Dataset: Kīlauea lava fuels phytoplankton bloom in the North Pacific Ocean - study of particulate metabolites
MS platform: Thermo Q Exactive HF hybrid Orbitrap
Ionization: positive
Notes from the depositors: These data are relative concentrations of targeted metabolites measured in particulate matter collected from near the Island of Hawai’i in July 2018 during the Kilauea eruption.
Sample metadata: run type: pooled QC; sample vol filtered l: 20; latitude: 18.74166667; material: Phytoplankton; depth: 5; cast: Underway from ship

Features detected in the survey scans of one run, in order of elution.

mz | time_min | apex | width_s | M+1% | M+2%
188.5633 | 12.93 | 1.1e5 | 11 | - | -
371.3155 | 12.93 | 6.0e4 | 2 | - | -
102.0411 | 12.95 | 6.2e4 | 45 | - | -
222.6280 | 12.95 | 4.6e4 | 6 | - | -
122.5563 | 12.95 | 4.6e4 | 16 | - | -
131.0350 | 12.95 | 3.9e4 | 8 | - | -
209.0427 | 12.96 | 1.9e5 | 104 | - | -
124.0414 | 12.97 | 3.8e4 | 4 | - | -
95.0495 | 12.97 | 5.8e4 | 1 | - | -
94.5459 | 12.98 | 1.1e5 | 4 | - | -
111.5379 | 12.98 | 3.4e4 | 3 | - | -
199.9880 | 12.98 | 2.9e5 | 7 | - | -
102.0917 | 12.99 | 8.7e4 | 7 | - | -
144.9968 | 12.99 | 3.2e4 | 7 | - | -
209.9872 | 13.02 | 2.2e5 | 482 | - | -
202.0035 | 13.02 | 5.9e4 | 351 | - | -
103.9558 | 13.02 | 2.2e5 | 1 | - | -
102.0273 | 13.02 | 6.0e4 | 3 | - | -
218.1571 | 13.02 | 3.3e4 | 32 | - | -
197.0201 | 13.03 | 4.9e4 | 13 | - | -
111.0205 | 13.04 | 3.7e5 | 8 | - | -
199.9880 | 13.04 | 2.9e5 | 3 | - | -
94.5461 | 13.04 | 1.0e5 | 5 | - | -
199.9880 | 13.06 | 2.7e5 | 3 | - | -
102.0275 | 13.08 | 4.4e4 | 5 | - | -
122.5383 | 13.08 | 3.5e4 | 4 | - | -
131.0350 | 13.10 | 3.7e4 | 5 | - | -
103.9559 | 13.10 | 2.4e5 | 5 | - | -
95.0496 | 13.10 | 6.7e4 | 8 | - | -
413.2662 | 13.10 | 4.7e4 | 3 | - | -
391.2843 | 13.11 | 6.9e5 | 3 | 27 | 3
102.0917 | 13.11 | 1.0e5 | 34 | - | -
218.9367 | 13.11 | 4.7e4 | 211 | - | -
436.3423 | 13.11 | 4.4e4 | 2 | - | -
197.0201 | 13.12 | 4.8e4 | 14 | - | -
199.9880 | 13.12 | 2.8e5 | 2 | - | -
214.9861 | 13.14 | 5.7e4 | 47 | - | -
188.5634 | 13.14 | 9.4e4 | 3 | - | -
628.1950 | 13.15 | 4.5e4 | 2 | 36 | -
111.5379 | 13.15 | 4.1e4 | 2 | - | -
224.9713 | 13.16 | 4.6e4 | 253 | - | -
111.5221 | 13.16 | 4.5e4 | 19 | - | -
94.5462 | 13.16 | 1.0e5 | 9 | - | -
199.9880 | 13.17 | 2.5e5 | 2 | - | -
205.0171 | 13.17 | 1.8e5 | 302 | - | -
222.6283 | 13.17 | 4.6e4 | 10 | - | -
131.0350 | 13.17 | 3.5e4 | 6 | - | -
111.5379 | 13.19 | 3.6e4 | 1 | - | -
122.5563 | 13.20 | 4.3e4 | 3 | - | -
113.5176 | 13.21 | 3.2e4 | 8 | - | -
199.9880 | 13.21 | 3.0e5 | 2 | - | -
103.9559 | 13.21 | 2.5e5 | 4 | - | -
111.0205 | 13.22 | 4.0e5 | 4 | - | -
94.5464 | 13.23 | 9.2e4 | 5 | - | -
199.9880 | 13.24 | 2.8e5 | 2 | 7 | -
111.5221 | 13.24 | 3.8e4 | 9 | - | -
188.5634 | 13.25 | 8.6e4 | 7 | - | -
211.9843 | 13.25 | 1.5e5 | 438 | - | -
91.0296 | 13.26 | 1.4e5 | 34 | - | -
93.0408 | 13.26 | 3.3e4 | 256 | - | -
199.9880 | 13.27 | 2.8e5 | 4 | - | -
200.0076 | 13.28 | 7.3e5 | 469 | - | -
188.5633 | 13.29 | 5.5e4 | 1 | - | -
111.5379 | 13.29 | 3.2e4 | 4 | - | -
94.5461 | 13.29 | 8.2e4 | 3 | - | -
131.0350 | 13.30 | 4.2e4 | 5 | - | -
181.0144 | 13.31 | 1.0e5 | 533 | - | -
122.5565 | 13.31 | 3.8e4 | 4 | - | -
124.0411 | 13.31 | 3.4e4 | 7 | - | -
124.0411 | 13.33 | 3.3e4 | 6 | - | -
199.9880 | 13.34 | 2.6e5 | 2 | - | -
188.5634 | 13.34 | 7.8e4 | 24 | - | -
111.0205 | 13.34 | 4.0e5 | 9 | - | -
144.9677 | 13.34 | 3.6e4 | 20 | - | -
216.9397 | 13.35 | 2.5e5 | 406 | - | -
94.5458 | 13.37 | 8.1e4 | 3 | - | -
222.6273 | 13.37 | 4.4e4 | 19 | - | -
199.9880 | 13.38 | 2.6e5 | 2 | - | -
197.0201 | 13.38 | 4.1e4 | 30 | - | -
144.9941 | 13.39 | 6.0e4 | 3 | - | -
122.5566 | 13.39 | 4.0e4 | 3 | - | -
111.5380 | 13.39 | 3.1e4 | 11 | - | -
103.9559 | 13.42 | 2.6e5 | 13 | - | -
91.0296 | 13.42 | 1.3e5 | 4 | - | -
111.5221 | 13.43 | 3.4e4 | 4 | - | -
95.0495 | 13.44 | 4.7e4 | 2 | - | -
94.5461 | 13.46 | 8.6e4 | 6 | - | -
222.6292 | 13.47 | 3.2e4 | 4 | - | -
94.5464 | 13.48 | 9.6e4 | 8 | - | -
124.0411 | 13.48 | 3.5e4 | 5 | - | -
218.1571 | 13.48 | 3.2e4 | 29 | - | -
199.9880 | 13.48 | 2.4e5 | 3 | - | -
102.0271 | 13.48 | 4.5e4 | 7 | - | -
122.5380 | 13.48 | 3.6e4 | 6 | - | -
111.0205 | 13.49 | 4.1e5 | 5 | - | -
91.0296 | 13.50 | 1.4e5 | 7 | - | -
419.3155 | 13.50 | 4.2e4 | 7 | - | -
131.0350 | 13.51 | 5.2e4 | 13 | - | -
95.0495 | 13.51 | 4.8e4 | 4 | - | -
111.5220 | 13.51 | 4.3e4 | 6 | - | -
144.9939 | 13.52 | 5.0e4 | 4 | - | -
122.5561 | 13.52 | 3.8e4 | 9 | - | -
199.9881 | 13.54 | 2.4e5 | 41 | - | -
156.9906 | 13.54 | 1.2e5 | 13 | - | -
111.5217 | 13.54 | 3.7e4 | 4 | - | -
95.0495 | 13.55 | 5.4e4 | 2 | - | -
94.5463 | 13.57 | 9.3e4 | 7 | - | -
111.0205 | 13.58 | 3.5e5 | 2 | - | -
124.0411 | 13.58 | 3.6e4 | 3 | - | -
95.0496 | 13.58 | 5.5e4 | 3 | - | -
95.0496 | 13.61 | 4.9e4 | 4 | - | -
94.5461 | 13.61 | 1.1e5 | 8 | - | -
124.0414 | 13.62 | 3.5e4 | 4 | - | -
111.5221 | 13.63 | 3.2e4 | 3 | - | -
124.0411 | 13.64 | 3.6e4 | 2 | - | -
235.8688 | 13.64 | 6.7e4 | 275 | - | -
144.9680 | 13.65 | 3.8e4 | 6 | - | -
95.0495 | 13.67 | 4.5e4 | 1 | - | -
111.5221 | 13.67 | 3.5e4 | 5 | - | -
124.0412 | 13.68 | 4.4e4 | 6 | - | -
702.2138 | 13.68 | 4.0e4 | 2 | 39 | -
111.0205 | 13.69 | 3.7e5 | 6 | - | -
222.6287 | 13.70 | 3.7e4 | 4 | - | -
91.0296 | 13.71 | 1.4e5 | 4 | - | -
94.5462 | 13.71 | 9.2e4 | 8 | - | -
144.9709 | 13.73 | 4.9e4 | 4 | - | -
131.0350 | 13.73 | 3.8e4 | 7 | - | -
111.5380 | 13.74 | 3.3e4 | 5 | - | -
144.9940 | 13.77 | 4.9e4 | 6 | - | -
102.0411 | 13.77 | 3.7e4 | 11 | - | -
122.5564 | 13.77 | 3.3e4 | 11 | - | -
91.0296 | 13.78 | 1.4e5 | 6 | - | -
111.0205 | 13.79 | 3.6e5 | 4 | - | -
111.5222 | 13.79 | 3.3e4 | 8 | - | -
494.3197 | 13.79 | 9.5e4 | 3 | 29 | -
477.2930 | 13.79 | 9.3e4 | 3 | 36 | -
183.0099 | 13.80 | 4.0e4 | 189 | - | -
214.9862 | 13.80 | 4.5e4 | 58 | - | -
216.0964 | 13.81 | 6.8e4 | 50 | - | -
95.0496 | 13.81 | 4.9e4 | 3 | - | -
111.0205 | 13.81 | 3.4e5 | 2 | - | -
95.0496 | 13.83 | 5.2e4 | 3 | - | -
214.9426 | 13.83 | 3.6e5 | 379 | - | -
111.0205 | 13.84 | 3.9e5 | 2 | - | -
447.3470 | 13.85 | 3.2e4 | 6 | - | -
222.6285 | 13.86 | 3.9e4 | 9 | - | -
91.0296 | 13.88 | 1.3e5 | 2 | - | -
94.5461 | 13.88 | 9.6e4 | 7 | - | -
95.0496 | 13.88 | 5.2e4 | 2 | - | -
531.4082 | 13.88 | 8.8e4 | 3 | 36 | -
197.0200 | 13.88 | 3.3e4 | 2 | - | -
144.9699 | 13.89 | 4.6e4 | 2 | - | -
144.9677 | 13.90 | 3.6e4 | 29 | - | -
91.0296 | 13.90 | 1.5e5 | 9 | - | -
95.0496 | 13.90 | 4.9e4 | 5 | - | -
131.0350 | 13.91 | 3.4e4 | 8 | - | -
124.0412 | 13.92 | 3.2e4 | 4 | - | -
102.0274 | 13.93 | 4.2e4 | 4 | - | -
111.0205 | 13.94 | 3.8e5 | 5 | - | -
103.9559 | 13.94 | 2.6e5 | 34 | - | -
214.0696 | 13.94 | 4.0e4 | 6 | - | -
102.0275 | 13.94 | 4.0e4 | 12 | - | -
144.9957 | 13.94 | 3.7e4 | 7 | - | -
156.9906 | 13.95 | 9.2e4 | 82 | - | -
94.5461 | 13.95 | 8.7e4 | 7 | - | -
111.5222 | 13.95 | 4.4e4 | 19 | - | -
144.9709 | 13.96 | 6.2e4 | 7 | - | -
122.5384 | 13.96 | 3.6e4 | 8 | - | -
216.0959 | 13.98 | 6.4e4 | 2 | - | -
111.0205 | 13.99 | 3.6e5 | 1 | - | -
111.0206 | 14.00 | 3.6e5 | 3 | - | -
233.8717 | 14.01 | 1.9e5 | 307 | - | -
94.5461 | 14.02 | 9.0e4 | 8 | - | -
95.0495 | 14.02 | 4.4e4 | 2 | - | -
231.8747 | 14.03 | 1.9e5 | 314 | - | -
111.0205 | 14.04 | 3.4e5 | 3 | - | -
509.5043 | 14.04 | 7.7e4 | 4 | 41 | -
670.4673 | 14.05 | 3.6e4 | 3 | - | -
95.0495 | 14.06 | 4.3e4 | 2 | - | -
144.9709 | 14.09 | 5.3e4 | 3 | - | -
537.5357 | 14.09 | 6.1e4 | 18 | - | -
94.5460 | 14.10 | 9.6e4 | 8 | - | -
111.0205 | 14.12 | 3.8e5 | 4 | - | -
105.0451 | 14.12 | 1.2e5 | 225 | - | -
222.6282 | 14.12 | 3.5e4 | 2 | - | -
95.0496 | 14.13 | 4.3e4 | 4 | - | -
131.0350 | 14.13 | 3.3e4 | 9 | - | -
122.5564 | 14.13 | 3.1e4 | 7 | - | -
91.0296 | 14.14 | 1.4e5 | 7 | - | -
216.0955 | 14.17 | 5.2e4 | 27 | - | -
91.0295 | 14.17 | 1.5e5 | 2 | - | -
95.0495 | 14.18 | 3.5e4 | 2 | - | -
102.0410 | 14.18 | 3.1e4 | 7 | - | -
111.0205 | 14.20 | 3.8e5 | 5 | - | -
94.5460 | 14.20 | 9.5e4 | 4 | - | -
131.0350 | 14.21 | 3.4e4 | 12 | - | -
95.0495 | 14.22 | 4.1e4 | 3 | - | -
91.0296 | 14.24 | 1.3e5 | 5 | - | -
94.5461 | 14.26 | 9.3e4 | 4 | - | -
124.0413 | 14.26 | 3.4e4 | 16 | - | -
